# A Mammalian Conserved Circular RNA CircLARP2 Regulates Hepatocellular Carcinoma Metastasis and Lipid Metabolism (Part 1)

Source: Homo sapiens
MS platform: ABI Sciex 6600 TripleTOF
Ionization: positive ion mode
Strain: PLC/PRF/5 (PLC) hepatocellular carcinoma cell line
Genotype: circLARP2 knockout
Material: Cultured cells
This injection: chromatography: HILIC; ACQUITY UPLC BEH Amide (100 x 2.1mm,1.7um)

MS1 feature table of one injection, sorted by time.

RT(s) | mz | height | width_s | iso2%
478 | 869.640 | 2.1e3 | 5 | -
479 | 426.989 | 1.6e4 | 9 | -
479 | 235.633 | 7.9e3 | 5 | -
479 | 248.032 | 6.1e3 | 13 | -
479 | 377.124 | 5.6e3 | 10 | -
479 | 1151.527 | 4.1e3 | 3 | -
479 | 470.257 | 3.6e3 | 5 | -
479 | 192.032 | 3.1e3 | 40 | -
479 | 419.184 | 2.4e3 | 3 | -
479 | 448.971 | 2.4e3 | 7 | -
479 | 294.152 | 2.3e3 | 8 | -
479 | 636.083 | 1.1e4 | 4 | -
479 | 391.055 | 1.0e4 | 5 | -
479 | 863.611 | 6.6e3 | 4 | -
479 | 863.898 | 5.1e3 | 4 | -
479 | 863.755 | 5.1e3 | 5 | -
479 | 863.469 | 5.0e3 | 5 | -
479 | 327.068 | 3.7e3 | 9 | -
479 | 271.153 | 2.6e3 | 4 | -
479 | 189.134 | 2.5e3 | 22 | -
479 | 541.292 | 2.3e3 | 5 | -
480 | 654.056 | 1.3e4 | 4 | -
480 | 1007.213 | 4.9e3 | 4 | -
480 | 863.328 | 4.6e3 | 4 | -
480 | 1007.386 | 4.4e3 | 3 | -
480 | 439.120 | 4.0e3 | 12 | -
480 | 363.106 | 3.1e3 | 15 | -
480 | 146.026 | 2.6e3 | 33 | -
480 | 868.921 | 2.6e3 | 18 | -
480 | 676.045 | 2.6e3 | 12 | -
481 | 261.035 | 5.1e3 | 5 | -
481 | 127.038 | 2.8e3 | 6 | -
481 | 157.078 | 2.6e3 | 10 | -
481 | 760.927 | 2.6e3 | 6 | -
481 | 705.338 | 2.2e3 | 3 | -
482 | 352.115 | 1.9e4 | 9 | 7
482 | 613.156 | 1.8e4 | 3 | -
482 | 223.073 | 1.7e4 | 26 | -
482 | 196.072 | 8.6e3 | 16 | -
482 | 186.052 | 7.5e3 | 13 | -
482 | 860.063 | 7.4e3 | 4 | -
482 | 339.106 | 6.9e3 | 14 | -
482 | 118.085 | 6.1e3 | 3 | -
482 | 370.069 | 4.0e3 | 10 | -
482 | 225.016 | 2.5e3 | 6 | -
483 | 603.021 | 1.4e4 | 3 | -
483 | 581.038 | 1.1e4 | 3 | -
483 | 809.004 | 4.8e3 | 5 | -
483 | 336.045 | 3.7e3 | 8 | -
483 | 599.069 | 3.3e3 | 2 | -
483 | 911.946 | 3.3e3 | 3 | -
483 | 406.178 | 2.7e3 | 4 | -
483 | 657.177 | 2.7e3 | 4 | -
483 | 869.354 | 2.7e3 | 11 | -
483 | 337.088 | 2.4e3 | 16 | -
483 | 625.002 | 2.3e3 | 3 | -
483 | 144.065 | 2.2e3 | 10 | -
483 | 499.110 | 2.1e3 | 12 | -
483 | 249.053 | 1.1e4 | 12 | -
483 | 556.133 | 8.6e3 | 5 | -
483 | 282.117 | 6.7e3 | 15 | -
483 | 304.064 | 5.7e3 | 4 | -
483 | 243.074 | 5.0e3 | 9 | -
483 | 332.071 | 4.7e3 | 7 | -
483 | 685.177 | 4.5e3 | 3 | -
483 | 988.390 | 4.2e3 | 4 | -
483 | 587.221 | 3.8e3 | 2 | -
483 | 442.747 | 3.2e3 | 6 | -
483 | 291.155 | 2.5e3 | 7 | -
483 | 205.086 | 2.4e3 | 8 | -
484 | 264.108 | 5.4e3 | 13 | -
484 | 344.058 | 4.9e3 | 3 | -
484 | 655.595 | 4.8e3 | 4 | -
484 | 760.679 | 4.5e3 | 13 | -
484 | 869.208 | 3.8e3 | 12 | -
484 | 760.437 | 3.6e3 | 9 | -
484 | 367.132 | 3.5e3 | 5 | -
484 | 396.136 | 3.2e3 | 3 | -
484 | 293.097 | 2.9e3 | 11 | -
484 | 407.093 | 2.9e3 | 7 | -
484 | 116.069 | 2.8e3 | 33 | -
484 | 229.154 | 2.8e3 | 9 | -
484 | 70.065 | 2.8e3 | 16 | -
484 | 286.056 | 2.6e3 | 3 | -
485 | 322.073 | 1.3e4 | 8 | -
485 | 188.115 | 7.4e3 | 5 | -
485 | 425.103 | 7.3e3 | 8 | -
485 | 250.038 | 4.9e3 | 15 | -
485 | 445.075 | 3.1e3 | 6 | -
485 | 298.094 | 2.9e3 | 21 | -
485 | 529.985 | 2.9e3 | 7 | -
485 | 400.054 | 2.7e3 | 6 | -
485 | 426.003 | 2.6e3 | 10 | -
485 | 676.160 | 2.5e3 | 11 | -
485 | 944.141 | 2.5e3 | 3 | -
485 | 372.066 | 2.3e3 | 4 | -
485 | 760.307 | 2.2e3 | 12 | -
486 | 338.075 | 1.5e4 | 6 | -
486 | 335.062 | 4.5e3 | 9 | -
486 | 333.054 | 3.1e3 | 5 | -
